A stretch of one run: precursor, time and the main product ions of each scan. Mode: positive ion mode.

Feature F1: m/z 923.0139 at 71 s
319.944|16, 321.927|28, 453.969|16, 543.975|15, 565.961|37, 657.961|20, 658.982|15, 677.989|46, 678.975|37, 789.993|79, 923.013|100

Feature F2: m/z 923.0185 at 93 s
321.935|40, 433.964|25, 453.936|30, 454.932|21, 545.955|74, 565.965|84, 657.956|21, 677.976|67, 678.967|22, 690.034|29, 698.967|26, 789.989|81, 791.001|33, 923.020|100

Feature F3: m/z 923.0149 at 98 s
319.948|16, 321.932|20, 328.977|15, 431.962|13, 433.933|18, 453.947|14, 484.272|18, 543.983|18, 546.942|10, 563.956|20, 565.947|16, 592.678|17, 655.988|23, 657.956|12, 675.956|23, 677.980|41, 789.980|100, 805.155|16, 923.006|55

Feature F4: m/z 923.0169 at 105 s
451.959|34, 453.949|30, 454.944|37, 544.935|27, 545.966|23, 553.744|20, 565.972|27, 677.979|100, 789.982|67, 923.021|97

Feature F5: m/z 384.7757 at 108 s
123.117|29, 124.119|17, 128.107|41, 145.051|7, 184.170|24, 193.143|42, 202.112|73, 203.109|16, 205.138|35, 228.128|15, 234.180|32, 284.189|100, 285.187|9, 293.198|28, 302.199|35, 303.203|23, 313.219|17, 324.216|27, 325.217|12, 331.210|13, 334.729|11, 335.240|10, 345.241|17, 383.185|9, 384.781|81

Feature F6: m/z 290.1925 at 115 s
123.120|12, 124.119|12, 143.095|36, 144.091|6, 145.049|29, 155.030|8, 161.062|6, 167.157|6, 184.125|14, 193.140|24, 202.108|100, 203.109|9, 207.058|6, 216.125|24, 227.140|13, 228.125|7, 245.156|11, 246.145|5, 250.162|4, 284.195|8

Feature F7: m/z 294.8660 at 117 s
115.038|5, 123.118|25, 124.122|5, 128.106|4, 143.095|22, 145.051|25, 158.993|5, 159.069|19, 162.076|3, 166.127|3, 173.118|5, 184.136|4, 193.138|21, 202.109|100, 203.113|19, 204.109|4, 216.126|24, 217.127|3, 227.142|6, 228.126|10, 234.153|3, 242.135|4, 243.151|6, 245.151|11, 246.155|4, 250.156|5, 284.191|8, 293.132|4

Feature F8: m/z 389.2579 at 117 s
123.115|5, 128.106|5, 145.046|7, 178.121|19, 193.139|21, 196.127|5, 202.110|32, 203.105|6, 205.136|100, 206.136|11, 216.127|11, 217.820|6, 223.139|10, 245.151|6, 250.160|5, 284.182|14, 285.183|10, 286.854|6, 289.171|5, 299.209|6, 302.188|6, 304.081|6, 306.701|6, 324.216|4, 327.244|4, 345.232|6, 367.260|6, 384.768|4

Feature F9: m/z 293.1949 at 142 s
138.126|8, 152.070|4, 157.055|5, 160.056|4, 171.062|6, 175.069|6, 189.086|7, 193.119|11, 194.091|18, 195.081|5, 202.135|12, 203.137|4, 207.101|5, 208.097|5, 211.133|7, 212.098|60, 213.095|7, 214.055|4, 216.126|4, 221.132|4, 230.109|100, 231.115|13, 239.110|19, 248.117|60, 249.120|11, 257.121|21, 275.129|19, 283.178|5

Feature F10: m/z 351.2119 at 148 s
202.104|10, 228.093|6, 250.124|7, 299.900|7, 333.200|9, 334.219|4, 349.193|38, 351.216|100

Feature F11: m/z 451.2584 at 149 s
123.077|9, 213.053|5, 251.129|6, 265.150|7, 272.047|8, 277.143|6, 286.131|6, 293.172|9, 306.186|6, 319.168|5, 333.131|6, 335.187|7, 341.218|10, 349.049|10, 361.198|12, 377.188|8, 387.421|8, 389.196|9, 392.205|5, 403.070|6, 433.240|8, 448.280|7, 448.754|6, 449.254|40, 451.263|100

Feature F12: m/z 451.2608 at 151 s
227.070|10, 229.990|9, 252.043|11, 266.178|20, 269.126|7, 279.154|8, 285.111|10, 286.114|12, 309.152|14, 322.149|11, 333.185|5, 334.216|11, 335.183|28, 351.163|7, 375.222|14, 393.215|12, 433.245|15, 444.245|6, 447.303|12, 448.298|51, 449.249|60, 451.265|100

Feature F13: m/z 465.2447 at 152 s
158.084|3, 199.151|6, 201.163|3, 209.134|5, 211.153|3, 213.165|5, 223.148|5, 225.165|3, 227.150|10, 263.176|3, 277.194|3, 293.226|6, 294.233|3, 295.234|8, 304.193|4, 309.256|5, 318.211|3, 319.244|38, 320.248|8, 337.254|86, 338.257|15, 355.264|3, 394.272|3, 412.285|100, 413.290|24, 414.286|3, 430.297|9, 463.252|3

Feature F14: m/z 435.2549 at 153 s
125.092|14, 202.125|12, 213.123|19, 224.093|16, 227.130|13, 251.168|10, 267.034|16, 288.025|16, 312.678|19, 316.168|12, 317.169|20, 319.165|14, 321.121|11, 335.201|10, 339.256|10, 353.325|17, 366.275|15, 377.219|36, 378.234|10, 391.227|12, 417.239|20, 433.243|100

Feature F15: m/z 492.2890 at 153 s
202.102|2, 337.255|8, 338.232|2, 412.280|12, 413.276|2, 414.271|6, 415.267|4, 456.249|3, 466.199|2, 470.292|3, 471.284|5, 472.288|3, 475.257|2, 486.238|2, 488.295|32, 489.298|100, 490.304|21

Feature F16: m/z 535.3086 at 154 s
255.122|7, 287.122|11, 319.237|14, 334.088|7, 337.276|9, 350.201|7, 353.236|7, 365.190|8, 366.164|7, 392.241|8, 393.011|7, 417.219|7, 419.239|9, 436.233|8, 450.131|11, 450.246|11, 454.252|7, 456.255|8, 459.265|7, 477.285|10, 497.230|7, 504.263|44, 505.256|23, 517.297|13, 519.329|7, 522.270|7, 533.286|39, 535.312|100

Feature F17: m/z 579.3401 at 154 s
265.145|17, 268.161|10, 325.187|11, 337.238|10, 338.260|10, 375.214|11, 393.221|10, 412.292|21, 413.291|23, 421.247|9, 433.215|10, 463.273|17, 465.288|18, 469.227|10, 486.254|21, 496.269|10, 497.218|9, 504.267|89, 505.265|35, 510.282|10, 519.305|11, 521.300|15, 522.291|11, 523.306|10, 562.336|10, 563.342|10, 577.338|53, 579.344|100

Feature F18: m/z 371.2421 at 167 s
154.992|2, 178.127|5, 205.133|10, 263.214|2, 284.148|2, 301.091|3, 325.164|2, 329.196|13, 330.203|2, 330.683|2, 331.164|3, 355.268|3, 369.268|2, 371.242|100

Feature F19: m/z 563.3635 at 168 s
159.122|7, 166.092|6, 171.036|7, 205.124|6, 227.140|10, 243.146|7, 244.151|8, 257.056|8, 261.079|7, 281.207|7, 321.179|10, 334.851|7, 335.172|6, 348.255|6, 355.215|6, 365.226|9, 381.093|6, 387.973|7, 398.206|7, 415.077|7, 427.925|9, 430.457|6, 477.269|14, 503.288|8, 521.300|6, 537.388|7, 561.341|33, 563.357|100

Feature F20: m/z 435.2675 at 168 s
131.089|6, 189.061|6, 250.174|7, 254.111|6, 286.178|6, 317.178|6, 335.193|4, 348.189|4, 363.135|5, 397.208|6, 417.258|7, 432.240|8, 433.255|30, 435.270|100

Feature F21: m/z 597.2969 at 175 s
154.097|16, 165.060|13, 227.127|18, 242.081|14, 250.161|13, 291.118|16, 307.157|17, 310.168|15, 318.182|15, 323.089|14, 351.216|21, 353.072|17, 359.194|14, 361.017|13, 363.195|16, 367.205|13, 375.224|19, 379.206|15, 407.202|16, 409.219|72, 410.224|35, 426.846|16, 427.201|17, 430.211|17, 437.211|57, 449.231|16, 594.352|20, 595.344|100

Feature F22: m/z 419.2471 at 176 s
177.054|7, 235.089|7, 240.065|7, 244.156|13, 245.069|8, 278.141|7, 293.163|6, 294.087|8, 300.214|13, 300.878|11, 342.269|9, 417.232|30, 419.246|100

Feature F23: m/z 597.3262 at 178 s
137.030|4, 171.104|8, 211.094|7, 227.124|6, 277.194|4, 345.118|5, 365.211|4, 379.215|3, 381.184|6, 387.230|4, 409.220|32, 428.230|5, 437.210|14, 438.216|4, 444.226|4, 468.215|5, 579.333|5, 594.365|6, 595.342|19, 597.328|100

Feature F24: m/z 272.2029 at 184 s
158.192|10, 159.070|6, 172.078|3, 184.077|2, 185.085|3, 270.189|18, 270.318|76, 272.203|100

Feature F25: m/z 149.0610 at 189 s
120.078|6, 122.100|5, 134.098|28, 135.107|100, 149.059|21

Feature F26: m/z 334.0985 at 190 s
149.061|100, 150.064|5, 160.997|8, 179.001|9, 197.012|15, 198.018|5, 199.060|4, 215.028|12, 223.029|2, 240.065|4, 249.050|8, 267.057|11, 285.063|5, 296.331|23, 297.339|3, 319.048|4, 327.069|4, 332.305|15

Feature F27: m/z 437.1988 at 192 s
126.102|7, 143.111|7, 149.064|9, 275.078|8, 279.091|11, 287.118|7, 289.008|7, 296.153|7, 297.099|10, 303.127|5, 307.671|8, 317.145|65, 318.142|11, 327.183|5, 335.156|100, 336.154|9, 340.154|5, 353.167|84, 354.177|10, 357.157|5, 371.163|6, 377.195|6, 378.199|5, 379.230|5, 393.177|5, 434.301|8, 435.271|24, 437.205|35

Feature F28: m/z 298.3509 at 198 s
158.194|12, 171.048|5, 184.076|8, 185.080|10, 186.084|7, 186.222|14, 298.348|100

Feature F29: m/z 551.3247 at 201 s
149.057|3, 167.105|2, 184.133|2, 193.094|3, 223.826|3, 300.155|3, 333.107|3, 365.195|3, 368.161|2, 393.245|2, 407.186|4, 410.715|2, 431.167|3, 437.285|3, 449.232|2, 485.253|2, 497.946|5, 502.237|3, 507.308|5, 507.982|3, 512.951|5, 534.628|3, 543.954|3, 547.365|4, 548.348|5, 549.326|18, 549.657|9, 551.322|100

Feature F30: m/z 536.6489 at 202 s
245.145|8, 251.131|10, 289.179|8, 292.151|11, 293.198|6, 297.147|7, 301.180|6, 309.174|7, 335.189|9, 351.192|12, 352.152|8, 353.256|7, 355.151|10, 382.718|9, 414.260|9, 443.774|8, 451.220|8, 474.285|9, 477.234|7, 478.289|15, 497.930|9, 515.254|8, 533.359|11, 534.317|28, 534.643|14, 534.843|13, 534.963|12, 536.647|100

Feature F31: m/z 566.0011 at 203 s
211.117|14, 267.066|20, 277.118|16, 337.096|18, 365.146|18, 366.128|12, 371.238|10, 379.208|36, 380.237|13, 391.216|10, 393.219|40, 394.204|18, 397.202|21, 399.211|10, 409.215|14, 421.183|13, 423.207|17, 437.211|21, 449.297|18, 505.303|16, 517.357|11, 519.330|13, 521.941|16, 545.013|14, 563.354|82, 563.851|33, 564.354|33, 566.003|100

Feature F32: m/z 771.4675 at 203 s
244.141|7, 303.118|12, 365.144|22, 381.223|7, 387.137|7, 398.182|7, 421.229|13, 427.270|7, 431.249|9, 435.222|10, 435.327|6, 438.251|6, 479.250|11, 504.325|9, 528.213|7, 541.336|7, 595.832|7, 596.306|9, 602.339|7, 615.805|14, 617.340|7, 664.799|9, 709.240|10, 754.399|8, 767.452|11, 768.413|11, 769.435|23, 771.461|100

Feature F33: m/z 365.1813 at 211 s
125.060|26, 135.048|12, 144.096|7, 153.057|52, 154.057|5, 171.067|28, 188.213|7, 211.092|5, 227.127|15, 237.092|7, 240.046|7, 245.087|8, 269.049|7, 283.196|9, 305.176|28, 307.182|10, 345.131|11, 363.249|14, 365.184|100

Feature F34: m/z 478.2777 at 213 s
196.121|6, 221.116|7, 237.098|5, 243.043|4, 257.139|6, 265.181|4, 303.167|9, 304.153|11, 305.170|5, 348.141|5, 349.170|4, 364.160|6, 365.155|5, 370.902|6, 389.112|4, 406.231|5, 416.275|15, 417.273|6, 419.241|6, 423.198|4, 442.970|5, 475.311|100, 475.809|33, 476.305|59, 478.283|13

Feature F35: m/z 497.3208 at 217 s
285.002|1, 285.223|1, 315.181|1, 338.268|1, 417.166|1, 418.169|1, 434.286|1, 435.169|3, 436.296|1, 449.279|1, 493.342|2, 494.304|5, 494.802|1, 495.313|6, 497.320|100

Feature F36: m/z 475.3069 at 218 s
178.122|1, 189.114|2, 205.130|8, 225.756|2, 263.190|1, 282.953|3, 293.171|26, 294.181|4, 302.151|1, 303.171|2, 305.959|4, 363.188|2, 381.164|2, 401.230|3, 415.302|2, 416.275|3, 417.163|3, 427.141|2, 445.305|1, 448.317|2, 450.798|2, 472.292|6, 473.340|13, 475.309|100

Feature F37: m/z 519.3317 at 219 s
134.106|2, 161.096|2, 247.133|2, 293.180|6, 338.103|1, 377.201|2, 381.266|1, 383.286|1, 415.191|1, 417.251|2, 419.271|2, 471.217|2, 499.318|2, 500.363|1, 515.304|2, 516.334|8, 517.357|14, 519.329|100

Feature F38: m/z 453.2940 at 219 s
150.099|2, 153.093|4, 234.146|3, 251.158|3, 278.153|3, 283.172|2, 288.935|3, 351.202|3, 356.247|2, 400.230|2, 428.296|3, 439.180|3, 450.279|6, 450.784|3, 451.252|5, 453.291|100

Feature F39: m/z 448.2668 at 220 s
166.091|5, 181.052|6, 194.120|11, 273.153|11, 293.171|100, 294.182|7, 309.170|5, 337.154|6, 367.193|8, 392.244|5, 419.170|8, 428.255|13, 444.339|20, 445.342|20, 446.334|7, 448.273|30

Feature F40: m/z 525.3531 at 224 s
149.132|1, 206.137|2, 225.172|2, 274.137|2, 275.147|2, 312.186|5, 313.039|2, 318.209|2, 322.157|1, 325.207|2, 334.197|1, 341.267|7, 345.212|1, 349.192|2, 355.834|2, 365.187|1, 366.230|2, 367.235|3, 450.284|2, 464.321|1, 478.272|2, 483.316|1, 517.494|2, 521.963|1, 522.341|2, 522.577|1, 523.353|5, 525.354|100

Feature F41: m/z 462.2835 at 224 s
135.082|5, 181.127|7, 206.116|4, 208.132|13, 226.152|11, 227.061|5, 244.053|3, 246.157|5, 248.132|8, 266.136|4, 287.115|4, 288.119|11, 290.144|14, 345.226|3, 348.140|12, 350.162|24, 400.246|19, 402.263|33, 403.270|5, 404.279|5, 459.320|4, 460.269|34, 462.282|100

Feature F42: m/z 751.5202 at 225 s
209.081|1, 211.128|1, 341.280|1, 376.243|2, 377.252|1, 389.179|1, 393.264|1, 394.238|1, 397.227|1, 411.821|1, 421.782|1, 445.232|1, 462.289|2, 463.336|1, 473.267|1, 480.350|1, 483.226|1, 507.314|1, 517.256|1, 568.367|1, 689.424|1, 707.496|1, 733.790|1, 747.465|1, 748.443|1, 749.457|1, 751.520|100

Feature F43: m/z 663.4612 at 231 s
184.071|3, 209.127|1, 265.169|1, 276.125|2, 277.155|1, 290.692|2, 304.209|1, 311.247|4, 318.168|2, 328.244|1, 331.200|1, 343.203|1, 383.215|3, 388.246|29, 389.251|5, 393.223|1, 407.229|1, 430.233|2, 488.218|1, 490.237|2, 517.279|1, 542.337|2, 551.248|2, 600.354|3, 602.354|3, 603.370|2, 661.420|5, 663.460|100

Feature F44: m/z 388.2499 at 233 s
121.098|3, 148.113|2, 149.100|3, 166.128|2, 167.111|5, 176.107|10, 184.133|4, 194.120|20, 195.118|1, 212.130|5, 213.130|1, 216.102|2, 250.035|1, 272.152|2, 276.125|37, 277.125|4, 278.126|2, 328.230|5, 346.243|1, 385.313|2, 386.268|2, 388.246|100

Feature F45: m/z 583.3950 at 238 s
211.102|1, 262.182|1, 311.302|1, 368.349|2, 369.348|1, 409.189|1, 580.339|1, 580.894|1, 581.331|3, 583.394|100

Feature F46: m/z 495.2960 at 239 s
139.075|6, 144.103|4, 151.073|5, 161.060|9, 168.073|7, 179.070|3, 185.082|9, 186.085|4, 197.085|3, 203.082|5, 205.095|6, 207.071|4, 225.074|5, 251.089|5, 263.145|3, 377.190|12, 379.221|6, 380.209|3, 383.170|11, 384.173|4, 433.259|26, 434.259|14, 435.280|28, 436.321|4, 437.208|11, 492.363|3, 493.284|95, 495.291|100

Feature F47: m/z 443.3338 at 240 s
181.140|5, 214.129|5, 305.145|3, 370.251|5, 439.297|3, 440.303|5, 441.308|5, 443.331|100

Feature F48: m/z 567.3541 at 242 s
179.116|8, 190.132|7, 396.228|7, 498.330|9, 541.356|7, 549.314|7, 550.334|5, 564.376|10, 565.394|16, 567.349|100

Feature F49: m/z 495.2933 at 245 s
139.074|8, 149.065|6, 165.056|17, 183.067|20, 184.072|11, 185.088|10, 219.174|5, 225.079|11, 249.109|6, 317.141|5, 320.134|5, 321.133|19, 323.144|4, 365.182|5, 377.187|9, 381.155|11, 383.156|6, 384.177|8, 433.247|31, 434.255|11, 435.266|24, 436.287|6, 439.207|9, 440.232|6, 485.755|5, 492.326|8, 493.289|97, 495.296|100

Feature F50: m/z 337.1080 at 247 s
152.107|2, 195.089|6, 224.131|100, 225.132|14

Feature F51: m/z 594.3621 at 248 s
150.134|8, 177.102|5, 223.104|5, 249.105|5, 263.123|6, 266.123|5, 304.114|8, 388.225|6, 390.316|5, 391.336|5, 411.361|100, 412.362|40, 413.372|12, 414.337|5, 421.192|10, 429.363|7, 440.529|7, 449.310|8, 533.306|22, 534.344|12, 535.355|5, 536.309|7, 591.376|15

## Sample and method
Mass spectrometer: micrOTOF-Q II
Sample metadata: run type: blank
Project: Tomato Plant 3D Swabs with controls
